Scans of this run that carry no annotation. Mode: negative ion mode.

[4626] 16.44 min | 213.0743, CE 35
M/Z	Abund
63.9612	0.104
64.9690	0.205
92.0493	0.028
93.0527	0.036
136.0427	0.025
141.0005	0.034
142.0042	0.048
147.0998	0.073
149.1155	0.117
213.0780	1.000

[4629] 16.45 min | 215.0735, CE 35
M/Z	Abund
65.9570	0.107
66.9648	0.210
142.9965	0.040
143.9998	0.051
144.0080	0.049
147.0999	0.076
148.9609	0.189
149.1155	0.136
174.9401	0.053
215.0735	1.000

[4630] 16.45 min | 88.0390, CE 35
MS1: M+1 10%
M/Z	Abund
57.1253	0.097
72.7188	0.117
72.7347	0.109
72.7540	0.090
79.1687	0.104
88.0392	1.000

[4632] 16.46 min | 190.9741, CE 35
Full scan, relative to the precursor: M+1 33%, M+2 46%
M/Z	Abund
74.9925	0.009
76.9901	0.006
90.9700	0.025
108.0555	0.005
111.0074	0.005
132.9832	0.018
150.9584	0.020
164.9386	0.073
190.9741	1.000

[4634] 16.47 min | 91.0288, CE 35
M/Z	Abund
50.0024	0.190
59.9661	0.032
64.0180	0.056
64.9479	0.026
65.0357	0.025
74.9895	0.429
91.0289	1.000

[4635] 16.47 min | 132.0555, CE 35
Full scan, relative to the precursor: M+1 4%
M/Z	Abund
64.0180	0.066
65.0133	0.138
67.0289	0.676
74.9925	0.194
77.0132	0.040
81.0445	0.190
91.0289	1.000
93.0000	0.049
105.0446	0.284
132.0556	0.692

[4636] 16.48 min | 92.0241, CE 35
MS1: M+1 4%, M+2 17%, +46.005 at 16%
M/Z	Abund
50.0023	0.077
65.0132	1.000
92.0241	0.647

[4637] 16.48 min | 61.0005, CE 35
M/Z	Abund
60.9918	1.000

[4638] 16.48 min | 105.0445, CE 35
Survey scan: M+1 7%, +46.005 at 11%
M/Z	Abund
59.9352	0.017
64.0180	0.277
65.0132	0.054
78.0336	0.026
79.9356	0.019
105.0445	1.000

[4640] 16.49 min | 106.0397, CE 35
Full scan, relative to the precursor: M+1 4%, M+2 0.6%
M/Z	Abund
64.0180	0.105
65.0133	0.145
106.0398	1.000

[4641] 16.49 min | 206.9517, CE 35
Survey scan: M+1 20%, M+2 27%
M/Z	Abund
74.9925	0.013
132.9832	0.065
188.9408	0.005
206.9518	1.000

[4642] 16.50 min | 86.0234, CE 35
M/Z	Abund
51.0843	0.067
53.1786	0.075
59.1789	0.081
63.1046	0.073
64.7255	0.074
66.8159	0.081
72.5874	0.070
72.6946	0.081
72.7652	0.079
86.0235	1.000

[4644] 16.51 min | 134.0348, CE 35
M/Z	Abund
65.0132	0.253
65.9973	0.077
74.9926	0.155
75.9933	0.219
91.0288	0.120
92.0129	0.125
92.0240	0.105
106.0397	0.125
107.0240	0.228
134.0349	1.000

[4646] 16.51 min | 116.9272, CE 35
M/Z	Abund
59.0126	0.008
73.0282	0.034
90.0085	0.053
99.9245	0.206
116.9273	1.000

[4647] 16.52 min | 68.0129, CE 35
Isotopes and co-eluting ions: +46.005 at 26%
M/Z	Abund
50.0024	0.346
65.9973	0.035
68.0129	1.000

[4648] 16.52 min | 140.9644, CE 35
M/Z	Abund
63.9612	0.050
74.9925	1.000

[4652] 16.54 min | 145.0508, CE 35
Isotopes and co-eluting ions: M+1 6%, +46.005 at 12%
M/Z	Abund
64.0181	0.052
65.0133	0.101
70.0326	0.038
70.0938	0.035
77.0133	0.137
100.9247	0.121
101.9227	0.039
118.0399	1.000
133.8236	0.034
145.0509	0.421

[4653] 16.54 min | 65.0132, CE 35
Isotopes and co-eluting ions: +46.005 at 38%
M/Z	Abund
64.0054	0.025
64.9690	0.009
65.0133	1.000

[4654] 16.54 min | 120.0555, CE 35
M/Z	Abund
61.9871	0.011
65.0133	0.034
79.0288	0.027
91.0835	0.009
93.0082	0.022
94.0317	0.010
94.9918	0.023
105.0319	0.019
120.0555	1.000

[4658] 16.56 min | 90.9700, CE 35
M/Z	Abund
50.0024	0.039
58.0745	0.009
59.9375	0.008
59.9661	0.009
74.9895	0.098
74.9919	0.013
90.9701	1.000

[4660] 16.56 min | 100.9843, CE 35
M/Z	Abund
56.0646	0.101
56.9945	0.400
58.0286	0.489
60.9919	0.121
69.9038	0.107
72.8749	0.144
74.9925	1.000

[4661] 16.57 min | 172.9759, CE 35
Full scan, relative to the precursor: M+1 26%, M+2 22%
M/Z	Abund
65.0132	0.059
74.9926	0.470
90.9701	0.158
91.0290	0.065
132.0555	0.126
132.9832	1.000
146.0349	0.072
154.9465	0.070
154.9586	0.096
172.9760	0.882

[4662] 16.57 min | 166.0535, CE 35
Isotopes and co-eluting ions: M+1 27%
M/Z	Abund
74.9925	0.033
79.9561	0.480
80.9639	0.044
81.0446	0.018
82.0396	0.025
97.0395	0.027
122.0319	0.027
124.0506	0.044
150.0081	0.017
166.0536	1.000

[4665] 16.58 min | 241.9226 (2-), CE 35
M/Z	Abund
69.6597	0.131
69.6619	0.144
74.9925	0.614
202.9529	0.173
215.9433	0.366
224.1870	0.143
228.9326	0.657
229.4327	0.135
241.9231	1.000
250.9148	0.131

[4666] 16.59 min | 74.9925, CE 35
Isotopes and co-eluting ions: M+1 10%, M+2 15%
M/Z	Abund
74.9925	1.000

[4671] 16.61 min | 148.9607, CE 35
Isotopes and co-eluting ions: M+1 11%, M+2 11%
M/Z	Abund
74.9925	0.559
106.0396	0.026
148.9609	1.000

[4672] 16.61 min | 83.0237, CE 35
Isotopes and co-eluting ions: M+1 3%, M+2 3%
M/Z	Abund
65.0133	0.015
65.9972	0.007
68.0003	0.005
83.0238	1.000

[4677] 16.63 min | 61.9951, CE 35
M/Z	Abund
61.9871	1.000
61.9951	0.327

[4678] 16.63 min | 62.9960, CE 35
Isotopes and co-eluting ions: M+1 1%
M/Z	Abund
60.9919	0.006
62.9961	1.000

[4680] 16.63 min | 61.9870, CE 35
M/Z	Abund
61.9871	1.000
61.9952	0.315

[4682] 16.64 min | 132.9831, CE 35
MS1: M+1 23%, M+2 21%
M/Z	Abund
65.0132	0.017
74.9925	0.088
91.0288	0.016
93.0001	0.036
106.0398	0.016
132.9832	1.000

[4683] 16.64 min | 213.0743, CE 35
M/Z	Abund
63.9612	0.095
64.9690	0.210
92.0493	0.031
93.0526	0.036
136.0427	0.030
141.0005	0.041
142.0041	0.044
147.0998	0.077
149.1154	0.116
213.0779	1.000

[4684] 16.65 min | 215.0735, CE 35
M/Z	Abund
65.9570	0.124
66.9648	0.214
143.9997	0.057
144.0080	0.042
147.0998	0.076
148.9609	0.168
149.1154	0.128
174.9402	0.045
192.9512	0.039
215.0736	1.000

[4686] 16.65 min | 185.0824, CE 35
M/Z	Abund
65.0132	0.507
72.9856	0.258
74.9924	0.268
91.0289	0.307
121.0509	0.378
144.0556	0.435
158.0351	0.282
158.0537	0.278
158.0711	0.354
185.0821	1.000

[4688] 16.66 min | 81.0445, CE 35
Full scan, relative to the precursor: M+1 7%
M/Z	Abund
61.9977	0.007
64.0180	0.045
65.0133	0.166
81.0446	1.000

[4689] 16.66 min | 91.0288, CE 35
M/Z	Abund
50.0024	0.264
60.0666	0.033
64.0181	0.047
74.9896	0.563
80.0861	0.032
91.0289	1.000

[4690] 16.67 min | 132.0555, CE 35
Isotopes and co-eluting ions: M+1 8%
M/Z	Abund
50.0024	0.039
64.0180	0.074
65.0133	0.151
67.0290	0.670
74.9926	0.157
81.0446	0.166
91.0290	1.000
93.0000	0.046
105.0446	0.276
132.0556	0.990

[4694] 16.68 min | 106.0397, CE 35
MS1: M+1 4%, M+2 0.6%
M/Z	Abund
64.0180	0.100
65.0133	0.149
79.0289	0.009
106.0398	1.000

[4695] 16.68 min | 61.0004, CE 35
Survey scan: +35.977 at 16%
M/Z	Abund
60.9918	1.000

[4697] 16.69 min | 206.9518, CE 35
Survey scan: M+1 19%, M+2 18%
M/Z	Abund
74.9925	0.013
132.9832	0.069
148.9605	0.007
188.9409	0.006
206.9518	1.000

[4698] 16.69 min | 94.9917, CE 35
M/Z	Abund
76.9688	1.000
94.9917	0.195

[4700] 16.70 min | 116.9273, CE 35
M/Z	Abund
73.0282	0.022
90.0085	0.027
99.9245	0.188
116.9273	1.000

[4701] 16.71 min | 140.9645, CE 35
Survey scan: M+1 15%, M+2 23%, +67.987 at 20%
M/Z	Abund
63.9612	0.065
74.9926	1.000

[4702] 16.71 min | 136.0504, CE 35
M/Z	Abund
63.9613	0.182
65.0134	0.235
67.0290	0.334
78.9578	0.322
95.0239	0.185
96.0317	0.332
106.0399	0.391
109.0394	0.287
118.0400	0.388
136.0507	1.000

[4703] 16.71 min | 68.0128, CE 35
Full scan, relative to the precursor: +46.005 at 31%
M/Z	Abund
50.0024	0.357
65.9973	0.036
68.0129	1.000

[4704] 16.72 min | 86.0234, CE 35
M/Z	Abund
53.0726	0.110
57.9179	0.090
73.0282	0.092
73.0887	0.094
86.0235	1.000

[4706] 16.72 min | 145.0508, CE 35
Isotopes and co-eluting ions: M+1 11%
M/Z	Abund
65.0133	0.046
77.0132	0.100
87.0168	0.036
99.9247	0.034
100.9248	0.188
100.9281	0.047
105.0320	0.039
118.0399	1.000
145.0510	0.383

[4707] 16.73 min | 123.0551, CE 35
M/Z	Abund
58.0286	0.122
64.0180	0.090
65.0131	0.110
81.0445	0.821
82.0285	0.269
82.0397	0.051
95.0601	0.071
96.0444	0.068
118.1508	0.050
123.0553	1.000

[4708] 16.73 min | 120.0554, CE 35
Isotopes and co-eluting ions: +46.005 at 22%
M/Z	Abund
59.0693	0.013
61.9871	0.012
63.9918	0.012
65.0133	0.026
65.9972	0.016
79.0289	0.035
93.0082	0.023
93.0446	0.013
94.9917	0.033
120.0555	1.000

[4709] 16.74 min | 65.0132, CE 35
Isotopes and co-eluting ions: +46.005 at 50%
M/Z	Abund
64.0054	0.025
64.9690	0.008
65.0133	1.000

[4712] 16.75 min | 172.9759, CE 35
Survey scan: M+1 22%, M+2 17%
M/Z	Abund
65.0133	0.049
74.9925	0.503
90.9701	0.144
132.0556	0.076
132.9832	1.000
133.9840	0.037
146.0349	0.056
154.9465	0.074
154.9586	0.105
172.9760	0.884

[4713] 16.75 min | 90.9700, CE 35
M/Z	Abund
50.0024	0.060
64.0180	0.009
74.9895	0.098
90.9701	1.000

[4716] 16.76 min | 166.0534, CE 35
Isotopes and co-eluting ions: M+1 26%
M/Z	Abund
58.0286	0.013
79.9561	0.404
80.9639	0.031
81.0445	0.024
82.0398	0.020
97.0394	0.033
122.0317	0.034
124.0506	0.056
139.0504	0.017
166.0535	1.000

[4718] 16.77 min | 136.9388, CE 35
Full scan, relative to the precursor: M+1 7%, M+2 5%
M/Z	Abund
67.0289	0.006
78.9577	0.028
81.0445	0.006
93.0332	0.006
136.9390	1.000

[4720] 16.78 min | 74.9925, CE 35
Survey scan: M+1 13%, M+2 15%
M/Z	Abund
59.9661	0.006
74.9925	1.000

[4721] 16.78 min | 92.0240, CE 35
M/Z	Abund
50.0024	0.081
65.0133	1.000
92.0242	0.700

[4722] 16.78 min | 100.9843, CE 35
M/Z	Abund
56.9946	0.472
58.0286	0.303
60.9919	0.194
63.9798	0.120
74.9925	1.000

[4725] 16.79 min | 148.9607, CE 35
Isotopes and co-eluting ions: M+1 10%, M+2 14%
M/Z	Abund
74.9925	0.603
106.0399	0.027
148.9608	1.000

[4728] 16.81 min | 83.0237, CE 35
M/Z	Abund
65.0132	0.015
83.0238	1.000

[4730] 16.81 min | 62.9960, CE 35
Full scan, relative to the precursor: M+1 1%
M/Z	Abund
60.9919	0.008
62.9961	1.000

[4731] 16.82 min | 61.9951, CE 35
M/Z	Abund
60.9919	0.006
61.9871	1.000
61.9952	0.322

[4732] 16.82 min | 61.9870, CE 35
M/Z	Abund
60.9919	0.006
61.9871	1.000
61.9951	0.323

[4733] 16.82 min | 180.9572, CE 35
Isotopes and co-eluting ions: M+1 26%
M/Z	Abund
74.9925	1.000
140.9645	0.489
158.9751	0.178
180.9570	0.030

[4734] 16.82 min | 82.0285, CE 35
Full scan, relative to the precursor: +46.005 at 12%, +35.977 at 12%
M/Z	Abund
62.0929	0.018
64.0180	0.059
64.9502	0.015
65.9583	0.014
65.9972	0.104
66.0085	0.043
66.0166	0.017
82.0285	1.000

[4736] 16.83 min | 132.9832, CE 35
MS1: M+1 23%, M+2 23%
M/Z	Abund
65.0133	0.024
68.0322	0.008
74.9925	0.096
91.0289	0.021
93.0001	0.028
106.0397	0.022
132.9832	1.000

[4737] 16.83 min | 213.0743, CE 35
M/Z	Abund
63.9612	0.097
64.9690	0.200
92.0493	0.028
93.0527	0.034
136.0427	0.025
141.0005	0.035
142.0041	0.046
147.0998	0.071
149.1155	0.109
213.0779	1.000

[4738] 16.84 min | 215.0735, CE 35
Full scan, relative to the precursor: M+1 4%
M/Z	Abund
65.9570	0.121
66.9648	0.248
142.9962	0.033
143.9997	0.044
144.0081	0.046
147.0998	0.077
148.9609	0.183
149.1154	0.136
174.9404	0.041
215.0735	1.000

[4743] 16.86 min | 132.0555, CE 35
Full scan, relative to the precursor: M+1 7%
M/Z	Abund
50.0024	0.048
64.0181	0.041
65.0133	0.119
67.0289	0.700
74.9925	0.192
77.0132	0.057
81.0446	0.213
91.0289	1.000
105.0445	0.256
132.0556	0.836

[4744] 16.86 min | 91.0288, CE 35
M/Z	Abund
50.0024	0.276
59.9661	0.041
74.9895	0.448
91.0289	1.000

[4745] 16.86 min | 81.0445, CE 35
M/Z	Abund
56.9967	0.009
64.0180	0.073
65.0133	0.169
74.9803	0.009
78.9577	0.016
81.0446	1.000

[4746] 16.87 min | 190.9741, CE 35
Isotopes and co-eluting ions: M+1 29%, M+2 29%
M/Z	Abund
74.9926	0.007
90.9701	0.029
108.0556	0.008
132.9833	0.019
134.9807	0.007
150.9585	0.021
164.9386	0.065
172.9635	0.006
190.9742	1.000

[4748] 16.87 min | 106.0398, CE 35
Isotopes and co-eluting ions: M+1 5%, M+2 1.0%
M/Z	Abund
59.9953	0.008
64.0180	0.114
65.0133	0.166
76.9136	0.005
77.0118	0.005
79.0291	0.007
83.9373	0.006
106.0398	1.000

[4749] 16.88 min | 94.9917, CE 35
M/Z	Abund
76.9688	1.000
94.9917	0.216

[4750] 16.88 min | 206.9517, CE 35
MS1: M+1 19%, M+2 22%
M/Z	Abund
74.9926	0.013
132.9832	0.062
148.9609	0.007
188.9409	0.005
206.9518	1.000

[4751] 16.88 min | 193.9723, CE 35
M/Z	Abund
56.0159	0.021
58.0285	0.026
61.9871	0.046
85.9268	0.023
103.8750	0.024
136.9390	0.270
138.1640	0.021
176.8940	0.025
191.9751	0.027
193.9724	1.000

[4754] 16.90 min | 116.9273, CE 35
M/Z	Abund
73.0282	0.022
90.0085	0.032
99.9245	0.202
116.9273	1.000

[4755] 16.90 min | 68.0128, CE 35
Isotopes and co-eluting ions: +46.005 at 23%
M/Z	Abund
50.0024	0.353
65.9973	0.029
68.0129	1.000

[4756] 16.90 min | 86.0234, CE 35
M/Z	Abund
61.3117	0.082
80.0723	0.074
86.0235	1.000

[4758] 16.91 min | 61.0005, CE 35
M/Z	Abund
60.9919	1.000

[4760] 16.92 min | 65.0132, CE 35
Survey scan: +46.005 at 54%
M/Z	Abund
64.0054	0.022
64.9691	0.009
65.0133	1.000

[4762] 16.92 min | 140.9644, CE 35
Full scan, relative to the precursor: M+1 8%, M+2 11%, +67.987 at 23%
M/Z	Abund
63.9612	0.061
74.9926	1.000

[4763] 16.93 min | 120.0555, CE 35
M/Z	Abund
54.8999	0.011
61.9871	0.016
63.9305	0.014
65.0133	0.044
66.9530	0.013
79.0289	0.044
94.9917	0.041
105.0321	0.013
120.0555	1.000

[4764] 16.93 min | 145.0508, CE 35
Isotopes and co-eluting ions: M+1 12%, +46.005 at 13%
M/Z	Abund
50.9194	0.034
64.0181	0.062
65.0133	0.085
77.0132	0.114
83.0491	0.042
100.9247	0.182
104.1386	0.034
118.0399	1.000
145.0510	0.402

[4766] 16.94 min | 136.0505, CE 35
M/Z	Abund
63.9612	0.180
67.0289	0.227
78.9578	0.436
95.0238	0.195
96.0315	0.434
106.0398	0.340
109.0396	0.293
118.0399	0.445
136.0507	1.000

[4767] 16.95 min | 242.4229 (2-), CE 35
M/Z	Abund
74.9925	1.000
176.9321	0.517
207.9485	0.481
215.9433	0.577
219.8928	0.371
228.9331	0.816
229.4335	0.451
229.9162	0.368
229.9315	0.779
242.4227	0.463

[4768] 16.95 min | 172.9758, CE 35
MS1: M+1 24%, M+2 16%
M/Z	Abund
65.0132	0.037
74.9925	0.481
90.9701	0.158
119.0241	0.053
132.0556	0.085
132.9832	1.000
146.0349	0.062
154.9466	0.084
154.9589	0.122
172.9760	0.916

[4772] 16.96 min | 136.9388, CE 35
M/Z	Abund
78.9577	0.038
93.0332	0.006
109.0396	0.009
136.9389	1.000

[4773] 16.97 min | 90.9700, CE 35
M/Z	Abund
50.0024	0.047
70.0566	0.008
74.9895	0.093
79.9521	0.007
90.9701	1.000

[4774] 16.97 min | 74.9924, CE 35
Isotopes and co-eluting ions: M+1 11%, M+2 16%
M/Z	Abund
74.9925	1.000

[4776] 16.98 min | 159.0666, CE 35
M/Z	Abund
65.0133	0.488
74.9926	0.622
78.9176	0.795
91.0290	0.137
106.0399	1.000
118.0399	0.272
118.9408	0.146
119.0478	0.172
132.0556	0.542
159.0667	0.722

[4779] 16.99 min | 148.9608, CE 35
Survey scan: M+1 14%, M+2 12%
M/Z	Abund
74.9925	0.583
106.0398	0.021
148.9608	1.000

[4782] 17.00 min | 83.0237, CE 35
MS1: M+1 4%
M/Z	Abund
65.0132	0.012
83.0238	1.000

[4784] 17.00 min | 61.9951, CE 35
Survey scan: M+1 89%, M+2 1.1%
M/Z	Abund
61.9871	1.000
61.9952	0.336

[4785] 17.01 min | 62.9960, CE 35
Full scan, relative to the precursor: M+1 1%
M/Z	Abund
60.9919	0.005
62.9961	1.000

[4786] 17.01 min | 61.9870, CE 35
M/Z	Abund
61.9871	1.000
61.9952	0.319

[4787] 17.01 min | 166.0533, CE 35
M/Z	Abund
74.9925	0.014
79.9561	0.432
80.9640	0.036
81.0445	0.021
82.0398	0.023
97.0394	0.028
124.0505	0.041
150.0084	0.018
166.0535	1.000

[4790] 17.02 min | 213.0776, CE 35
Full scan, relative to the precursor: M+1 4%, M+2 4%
M/Z	Abund
63.9612	0.099
64.9690	0.216
92.0493	0.027
93.0527	0.032
136.0427	0.024
141.0005	0.038
142.0042	0.050
147.0998	0.079
149.1155	0.122
213.0780	1.000

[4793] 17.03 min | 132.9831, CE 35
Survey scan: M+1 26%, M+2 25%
M/Z	Abund
65.0132	0.020
67.0289	0.007
74.9926	0.083
91.0290	0.025
92.0322	0.009
93.0001	0.031
106.0397	0.020
132.9832	1.000

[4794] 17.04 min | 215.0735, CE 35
M/Z	Abund
65.9570	0.111
66.9648	0.223
93.0526	0.040
143.9997	0.044
144.0079	0.049
147.0998	0.093
148.9608	0.181
149.1155	0.133
174.9403	0.049
215.0735	1.000

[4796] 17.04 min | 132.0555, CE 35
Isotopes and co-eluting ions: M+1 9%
M/Z	Abund
58.0287	0.043
64.0180	0.086
65.0132	0.134
67.0289	0.720
74.9924	0.170
81.0445	0.253
91.0289	1.000
93.0001	0.055
105.0445	0.323
132.0556	0.907

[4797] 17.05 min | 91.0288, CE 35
M/Z	Abund
50.0024	0.257
59.9660	0.027
64.0179	0.049
66.9389	0.025
74.9895	0.370
91.0289	1.000

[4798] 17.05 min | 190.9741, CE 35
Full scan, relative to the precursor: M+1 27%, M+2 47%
M/Z	Abund
74.9926	0.007
90.9701	0.027
132.9831	0.017
134.9808	0.006
150.9584	0.027
164.9385	0.067
190.9742	1.000

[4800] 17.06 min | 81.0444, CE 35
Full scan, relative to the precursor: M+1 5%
M/Z	Abund
64.0180	0.058
65.0133	0.164
78.9578	0.009
81.0445	1.000

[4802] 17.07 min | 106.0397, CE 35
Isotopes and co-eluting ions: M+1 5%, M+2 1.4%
M/Z	Abund
64.0180	0.105
65.0133	0.151
79.0290	0.006
106.0398	1.000

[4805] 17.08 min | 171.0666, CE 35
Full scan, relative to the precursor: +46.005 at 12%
M/Z	Abund
65.0133	0.345
81.0446	0.070
89.0133	0.263
105.0445	0.165
127.0753	0.112
129.0449	0.092
130.0399	0.192
144.0557	0.377
148.9609	0.103
171.0667	1.000

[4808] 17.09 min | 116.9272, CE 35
M/Z	Abund
73.0283	0.023
90.0085	0.030
99.9246	0.194
116.9274	1.000

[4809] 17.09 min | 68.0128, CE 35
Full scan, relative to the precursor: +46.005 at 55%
M/Z	Abund
50.0024	0.381
65.9973	0.033
68.0129	1.000

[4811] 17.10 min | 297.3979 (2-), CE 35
M/Z	Abund
221.6802	0.330
257.9285	0.638
258.4288	0.502
258.9281	0.428
261.9131	1.000
262.4130	0.802
262.9122	0.586
288.9580	0.765
289.9589	0.497
314.9374	0.479

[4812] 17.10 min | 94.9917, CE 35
M/Z	Abund
76.9688	1.000
94.9917	0.256

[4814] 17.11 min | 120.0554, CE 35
M/Z	Abund
61.9871	0.018
65.0133	0.039
65.9973	0.025
79.0289	0.035
93.0081	0.026
93.0445	0.010
94.9919	0.018
105.0321	0.016
120.0556	1.000

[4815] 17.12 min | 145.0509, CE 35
M/Z	Abund
52.0789	0.035
60.9086	0.039
64.0181	0.055
75.9747	0.035
77.0132	0.100
99.9247	0.043
100.9246	0.135
101.0591	0.042
118.0399	1.000
145.0510	0.479

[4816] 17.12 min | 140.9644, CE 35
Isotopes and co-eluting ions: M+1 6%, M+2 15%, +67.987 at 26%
M/Z	Abund
63.9612	0.055
74.9926	1.000

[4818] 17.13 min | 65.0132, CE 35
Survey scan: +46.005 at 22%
M/Z	Abund
64.0054	0.025
64.9690	0.007
65.0133	1.000

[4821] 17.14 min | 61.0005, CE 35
M/Z	Abund
60.9919	1.000

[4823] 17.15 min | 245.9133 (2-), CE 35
M/Z	Abund
74.9926	1.000
219.9336	0.429
228.9490	0.222
232.9232	0.964
233.4233	0.307
241.9403	0.402
242.4402	0.246
245.9129	0.260
254.4314	0.252
254.9293	0.253

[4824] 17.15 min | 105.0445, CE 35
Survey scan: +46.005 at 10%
M/Z	Abund
64.0180	0.277
65.0133	0.061
78.0336	0.031
105.0446	1.000

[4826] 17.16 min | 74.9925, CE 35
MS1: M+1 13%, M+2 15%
M/Z	Abund
59.9660	0.007
74.9925	1.000

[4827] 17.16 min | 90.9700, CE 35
M/Z	Abund
50.0024	0.052
59.9660	0.013
63.9173	0.008
65.0133	0.008
74.9895	0.106
90.9701	1.000

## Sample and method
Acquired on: Q Exactive
Preparation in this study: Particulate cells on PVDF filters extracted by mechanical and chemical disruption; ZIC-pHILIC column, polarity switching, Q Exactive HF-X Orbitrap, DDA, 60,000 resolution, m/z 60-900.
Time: 0 hours
Material: marine particulate matter on filter
Method: HILIC negative mode DDA
Treatment: 13C7,15N-labelled homarine
Dose: 90 nM
Setting: Puget Sound seawater, 8 m depth, summer
Latitude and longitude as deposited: 48.15 N, 123.01 W
Data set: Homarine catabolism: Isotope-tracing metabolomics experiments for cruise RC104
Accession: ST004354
